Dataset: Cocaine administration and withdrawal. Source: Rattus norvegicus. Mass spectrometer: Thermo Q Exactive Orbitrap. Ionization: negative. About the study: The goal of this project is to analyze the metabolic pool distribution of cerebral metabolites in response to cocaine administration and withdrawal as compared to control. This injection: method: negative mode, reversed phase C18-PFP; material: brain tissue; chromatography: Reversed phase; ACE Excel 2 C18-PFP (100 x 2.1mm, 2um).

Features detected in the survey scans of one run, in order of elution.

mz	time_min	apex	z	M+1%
861.4	4.87	8.3e3	1	85
347.3	4.87	6.0e3	-	-
312.6	4.88	1.6e4	-	-
239.2	4.88	1.1e4	-	-
392.2	4.88	5.7e3	-	-
762.5	4.88	5.5e3	-	-
287.2	4.88	2.9e4	1	18
455.4	4.88	1.3e4	1	47
348.2	4.88	9.8e3	-	-
383.4	4.88	9.0e3	-	-
180.1	4.88	8.4e3	-	-
500.2	4.88	6.1e3	-	-
431.0	4.88	5.5e3	-	-
397.3	4.89	4.3e4	1	22
416.2	4.89	1.9e4	-	-
481.0	4.89	1.2e4	-	-
417.2	4.89	1.0e4	-	-
229.1	4.90	3.5e4	1	9
357.3	4.90	1.4e4	-	-
923.3	4.90	9.2e3	-	-
223.1	4.90	8.9e3	-	-
521.5	4.90	8.2e3	-	-
900.4	4.90	6.8e3	-	-
479.3	4.90	6.4e3	-	-
520.5	4.90	6.3e3	-	-
381.2	4.90	3.7e4	1	41
187.3	4.90	2.0e4	-	-
236.1	4.90	1.7e4	-	-
195.2	4.90	1.3e4	-	-
877.3	4.90	1.1e4	-	-
235.2	4.90	9.8e3	-	-
962.2	4.90	8.4e3	-	-
307.2	4.90	8.4e3	-	-
302.8	4.90	6.1e3	-	-
138.1	4.90	5.6e3	-	-
311.2	4.91	1.5e4	-	-
257.2	4.91	1.0e4	-	-
890.1	4.91	8.4e3	-	-
374.3	4.91	7.7e3	-	-
464.9	4.91	6.4e3	-	-
886.2	4.91	5.7e3	-	-
508.2	4.91	5.6e3	-	-
975.7	4.92	1.5e4	-	-
449.2	4.92	9.0e3	-	-
433.3	4.92	8.8e3	1	43
944.7	4.92	7.8e3	-	-
508.9	4.92	6.4e3	-	-
325.0	4.92	1.3e4	-	-
535.4	4.92	1.2e4	-	-
183.2	4.92	1.1e4	-	-
390.3	4.92	8.8e3	-	-
483.3	4.92	8.7e3	-	-
963.0	4.92	5.7e3	-	-
376.3	4.93	3.5e4	1	30
297.2	4.93	2.7e4	1	22
403.2	4.93	7.9e3	-	-
250.2	4.94	1.4e4	-	-
431.3	4.94	6.9e3	-	-
342.2	4.94	6.0e3	-	-
490.3	4.94	5.6e3	-	-
487.4	4.95	9.4e3	-	-
253.2	4.96	1.5e4	-	-
491.2	4.96	9.4e3	-	-
371.3	4.96	6.5e3	-	-
339.4	4.96	2.5e4	-	-
319.3	4.96	1.7e4	1	31
207.1	4.96	1.2e4	-	-
301.2	4.96	1.1e4	-	-
211.2	4.96	1.1e4	-	-
339.2	4.97	1.8e4	-	-
399.3	4.97	1.3e4	-	-
990.5	4.97	9.0e3	-	-
457.4	4.97	8.1e3	-	-
765.5	4.97	6.7e3	-	-
449.2	4.98	2.0e4	1	38
369.2	4.98	1.5e4	-	-
400.4	4.98	1.2e4	-	-
344.2	4.98	9.2e3	-	-
602.3	4.98	7.7e3	1	54
389.3	4.98	7.6e3	-	-
506.3	4.98	7.1e3	-	-
918.0	4.98	6.7e3	-	-
476.5	4.98	6.6e3	-	-
474.7	4.99	4.3e4	-	-
497.2	4.99	3.9e4	1	26
248.3	4.99	2.4e4	-	-
519.3	4.99	1.9e4	1	37
536.3	4.99	1.8e4	-	-
277.2	4.99	1.3e4	-	-
361.2	4.99	7.9e3	-	-
322.3	4.99	7.6e3	-	-
951.1	4.99	6.8e3	-	-
422.2	4.99	3.2e4	-	-
195.1	4.99	2.7e4	-	-
325.3	4.99	1.4e4	-	-
550.9	4.99	8.8e3	-	-
945.5	4.99	6.8e3	-	-
464.3	5.00	2.6e4	1	29
444.4	5.00	2.5e4	-	-
758.5	5.00	2.5e4	-	-
343.4	5.00	1.8e4	-	-
803.3	5.00	1.8e4	1	45
917.6	5.00	1.2e4	-	-
846.6	5.00	1.2e4	-	-
484.5	5.00	1.0e4	-	-
467.0	5.00	9.5e3	-	-
866.6	5.00	7.1e3	-	-
887.4	5.00	6.7e3	-	-
912.0	5.00	6.6e3	-	-
915.3	5.01	1.6e4	1	47
996.4	5.01	9.4e3	-	-
287.3	5.01	7.2e3	-	-
437.3	5.01	6.9e3	-	-
550.5	5.01	5.7e3	-	-
753.8	5.01	5.7e3	-	-
922.9	5.01	5.6e3	-	-
292.1	5.01	3.5e4	-	-
453.2	5.01	1.8e4	1	30
334.4	5.01	1.4e4	-	-
383.2	5.01	1.2e4	-	-
574.8	5.01	1.1e4	-	-
903.5	5.01	1.0e4	1	70
510.4	5.01	8.8e3	-	-
786.7	5.01	8.5e3	1	48
466.5	5.01	8.0e3	-	-
236.3	5.01	7.9e3	-	-
511.7	5.01	7.2e3	-	-
785.8	5.01	6.5e3	-	-
257.3	5.02	3.5e4	1	24
239.1	5.02	2.3e4	-	-
538.9	5.02	2.0e4	-	-
943.3	5.02	1.9e4	1	47
513.0	5.02	1.9e4	-	-
429.4	5.02	1.8e4	-	-
596.7	5.02	1.6e4	-	-
921.1	5.02	1.5e4	-	-
859.7	5.02	1.3e4	-	-
217.1	5.02	1.3e4	-	-
313.3	5.02	1.2e4	-	-
619.1	5.02	1.1e4	-	-
552.9	5.02	1.1e4	-	-
928.7	5.02	9.3e3	-	-
219.1	5.02	6.6e3	-	-
870.8	5.02	6.2e3	-	-
533.3	5.02	5.5e3	-	-
298.9	5.03	3.2e4	1	21
285.0	5.03	2.6e4	-	-
447.1	5.03	2.4e4	-	-
211.1	5.03	2.3e4	1	16
281.3	5.03	2.2e4	-	-
995.7	5.03	2.0e4	-	-
905.0	5.03	1.6e4	-	-
618.7	5.03	9.5e3	-	-
530.9	5.03	8.9e3	-	-
983.8	5.03	8.2e3	-	-
894.3	5.03	7.4e3	-	-
889.3	5.03	6.0e3	-	-
235.2	5.04	3.3e4	-	-
341.3	5.04	2.9e4	1	25
195.0	5.04	2.3e4	-	-
449.2	5.04	2.0e4	1	36
995.3	5.04	8.5e3	-	-
433.3	5.04	8.1e3	-	-
151.1	5.04	7.0e3	-	-
127.1	5.04	6.7e3	-	-
678.2	5.04	6.1e3	-	-
392.6	5.04	1.7e4	-	-
537.3	5.04	1.2e4	-	-
531.4	5.04	1.0e4	-	-
540.1	5.04	9.8e3	-	-
914.3	5.04	9.6e3	-	-
418.4	5.04	9.3e3	-	-
509.2	5.04	8.6e3	-	-
459.6	5.04	8.2e3	-	-
404.3	5.04	6.4e3	-	-
554.6	5.04	6.3e3	-	-
987.1	5.04	5.8e3	-	-
417.1	5.05	1.1e4	-	-
392.4	5.05	1.1e4	-	-
855.4	5.05	9.2e3	-	-
511.4	5.05	8.4e3	-	-
326.5	5.05	8.0e3	-	-
934.3	5.05	7.8e3	-	-
973.5	5.05	7.7e3	1	48
436.5	5.05	7.6e3	-	-
955.3	5.05	7.2e3	-	-
962.6	5.05	7.0e3	-	-
672.9	5.05	6.6e3	-	-
577.3	5.05	6.6e3	-	-
641.6	5.05	6.4e3	-	-
840.7	5.05	5.7e3	1	77
500.5	5.05	5.7e3	-	-
230.1	5.06	1.9e4	1	16
294.3	5.06	1.1e4	-	-
274.0	5.06	9.4e3	-	-
393.2	5.06	8.9e3	-	-
441.5	5.06	7.8e3	-	-
560.5	5.06	6.8e3	-	-
194.2	5.07	3.9e4	-	-
459.2	5.07	1.7e4	-	-
920.1	5.07	1.4e4	-	-
206.3	5.07	1.3e4	-	-
268.3	5.07	1.2e4	-	-
353.3	5.07	1.1e4	1	37
966.4	5.07	8.7e3	-	-
937.6	5.07	8.4e3	-	-
564.4	5.07	7.6e3	-	-
396.4	5.07	7.4e3	-	-
443.3	5.07	7.3e3	-	-
976.8	5.07	6.1e3	-	-
561.3	5.07	5.9e3	-	-
843.0	5.07	5.7e3	-	-
868.0	5.07	5.6e3	-	-
657.2	5.07	2.2e4	-	-
239.1	5.07	2.0e4	-	-
580.3	5.07	9.7e3	-	-
413.2	5.07	8.5e3	-	-
935.1	5.07	8.0e3	-	-
862.6	5.07	7.3e3	-	-
876.4	5.07	7.1e3	-	-
749.3	5.07	6.9e3	1	44
599.1	5.07	6.3e3	-	-
674.5	5.07	6.1e3	-	-
883.4	5.07	6.0e3	-	-
185.1	5.08	2.8e4	1	17
385.3	5.08	2.3e4	1	23
361.0	5.08	2.0e4	-	-
525.5	5.08	1.5e4	-	-
291.2	5.08	1.4e4	-	-
382.3	5.08	9.6e3	-	-
445.6	5.08	7.6e3	-	-
466.4	5.08	6.7e3	-	-
440.6	5.08	6.4e3	-	-
517.2	5.09	2.2e4	1	39
495.4	5.09	7.4e3	-	-
633.2	5.09	7.0e3	-	-
209.2	5.09	1.9e4	-	-
479.3	5.09	1.6e4	-	-
412.3	5.09	1.2e4	-	-
779.5	5.09	6.3e3	-	-
265.2	5.10	2.7e4	-	-
800.3	5.10	1.7e4	-	-
245.1	5.10	1.3e4	-	-
401.2	5.10	8.6e3	-	-
487.3	5.10	6.7e3	-	-
315.3	5.11	4.2e4	-	-
430.3	5.11	1.3e4	-	-
634.5	5.11	7.3e3	-	-
981.7	5.11	6.9e3	-	-
426.4	5.11	6.9e3	-	-
842.2	5.11	6.2e3	1	82
689.0	5.11	6.1e3	-	-
791.2	5.11	5.8e3	-	-
646.4	5.11	5.5e3	-	-
553.4	5.11	5.5e3	-	-
296.3	5.12	3.4e4	-	-
301.0	5.12	2.3e4	-	-
900.4	5.12	2.1e4	-	-
463.3	5.12	9.7e3	-	-
432.3	5.12	9.4e3	-	-
420.4	5.12	8.8e3	-	-
952.9	5.12	7.7e3	-	-
609.5	5.12	6.9e3	-	-
632.3	5.12	6.6e3	-	-
526.3	5.12	6.0e3	-	-
924.2	5.12	5.7e3	-	-
680.7	5.12	1.8e4	-	-
421.0	5.12	1.3e4	-	-
233.2	5.12	1.1e4	-	-
611.4	5.12	9.0e3	1	46
725.3	5.12	8.5e3	-	-
764.5	5.12	8.4e3	-	-
284.3	5.12	7.8e3	-	-
807.0	5.12	7.0e3	-	-
765.8	5.12	7.0e3	-	-
778.3	5.12	6.1e3	-	-
884.7	5.12	5.9e3	-	-
822.9	5.12	5.7e3	-	-
329.3	5.13	2.7e4	-	-
337.1	5.13	2.2e4	-	-
288.2	5.13	1.7e4	-	-
703.2	5.13	1.2e4	-	-
969.4	5.13	8.3e3	-	-
335.2	5.13	7.8e3	-	-
890.4	5.13	7.4e3	-	-
974.2	5.13	7.3e3	-	-
801.1	5.13	6.8e3	-	-
460.4	5.13	6.5e3	-	-
971.7	5.13	5.7e3	-	-
290.2	5.14	3.8e4	-	-
498.4	5.14	3.0e4	1	46
951.3	5.14	1.6e4	1	60
355.3	5.14	1.2e4	-	-
997.0	5.14	1.1e4	-	-
784.7	5.14	1.0e4	-	-
754.9	5.14	8.8e3	-	-
678.6	5.14	7.9e3	-	-
992.1	5.14	7.4e3	-	-
673.4	5.14	7.3e3	-	-
715.4	5.14	6.2e3	-	-
462.3	5.14	6.1e3	-	-
776.5	5.14	6.0e3	1	74
362.2	5.14	5.7e3	-	-
679.3	5.14	4.0e4	-	-
448.4	5.14	3.8e4	-	-
701.1	5.14	2.0e4	1	30
785.0	5.14	1.7e4	-	-
740.5	5.14	1.2e4	-	-
461.3	5.14	1.1e4	-	-
762.5	5.14	1.1e4	-	-
515.3	5.14	1.0e4	-	-
513.9	5.14	1.0e4	-	-
876.1	5.14	8.7e3	-	-
742.1	5.14	8.6e3	-	-
189.1	5.14	7.6e3	-	-
488.4	5.14	6.8e3	-	-
422.4	5.14	6.7e3	-	-
724.9	5.14	5.6e3	-	-
457.3	5.15	4.1e4	1	28
402.3	5.15	2.9e4	-	-
760.4	5.15	1.8e4	1	46
416.2	5.15	1.1e4	-	-
305.2	5.15	1.0e4	-	-
348.4	5.15	9.8e3	-	-
821.5	5.15	8.8e3	-	-
853.8	5.15	7.8e3	-	-
902.6	5.15	6.6e3	-	-
739.0	5.15	6.4e3	-	-
585.4	5.15	6.2e3	-	-
720.8	5.15	5.9e3	-	-
319.3	5.16	3.5e4	-	-
320.3	5.16	1.7e4	-	-
93.0	5.16	1.1e4	-	-
437.3	5.16	1.1e4	-	-
434.5	5.16	9.8e3	-	-
670.3	5.16	9.8e3	-	-
477.3	5.16	9.5e3	-	-
380.3	5.16	8.2e3	-	-
765.3	5.16	7.9e3	-	-
528.2	5.16	7.5e3	-	-
613.2	5.16	7.3e3	-	-
792.2	5.16	6.7e3	-	-
533.3	5.16	6.0e3	-	-
446.7	5.16	2.6e4	-	-
512.3	5.16	2.4e4	1	29
229.2	5.16	2.2e4	-	-
493.9	5.16	2.1e4	-	-
294.0	5.16	2.0e4	-	-
385.2	5.16	2.0e4	-	-
169.1	5.16	1.3e4	-	-
468.2	5.16	1.2e4	-	-
145.1	5.16	1.0e4	-	-
631.9	5.16	1.0e4	-	-
817.4	5.16	1.0e4	-	-
610.3	5.16	9.7e3	-	-
945.6	5.16	9.6e3	-	-
978.4	5.16	8.6e3	-	-
747.0	5.16	8.2e3	-	-
709.4	5.16	7.9e3	1	66
940.4	5.16	7.9e3	-	-
883.3	5.16	7.6e3	1	48
588.4	5.16	7.1e3	-	-
507.2	5.16	6.4e3	-	-
693.3	5.16	6.0e3	-	-
998.7	5.16	5.7e3	-	-
470.4	5.17	2.9e4	-	-
203.3	5.17	1.5e4	-	-
506.5	5.17	1.1e4	-	-
771.3	5.17	1.0e4	-	-
163.2	5.17	8.8e3	-	-
606.4	5.17	8.6e3	-	-
805.7	5.17	8.5e3	-	-
598.5	5.17	8.2e3	-	-
691.5	5.17	7.1e3	-	-
552.3	5.17	6.5e3	-	-
97.0	5.17	5.9e3	-	-
947.3	5.17	5.5e3	-	-
705.2	5.18	3.1e4	1	48
263.2	5.18	2.9e4	-	-
766.6	5.18	2.0e4	1	35
727.0	5.18	1.6e4	-	-
743.3	5.18	1.3e4	-	-
433.3	5.18	1.1e4	-	-
769.9	5.18	9.5e3	-	-
821.3	5.18	9.2e3	-	-
813.7	5.18	7.3e3	-	-
489.4	5.18	7.2e3	-	-
534.4	5.18	7.2e3	-	-
738.4	5.18	6.3e3	-	-
427.7	5.18	2.9e4	-	-
417.2	5.18	2.0e4	-	-
766.2	5.18	1.9e4	1	37
649.4	5.18	1.8e4	-	-
235.2	5.18	1.5e4	-	-
360.4	5.18	1.3e4	-	-
984.8	5.18	1.1e4	-	-
264.3	5.18	1.1e4	-	-
902.2	5.18	1.1e4	-	-
647.5	5.18	1.0e4	-	-
873.9	5.18	8.2e3	-	-
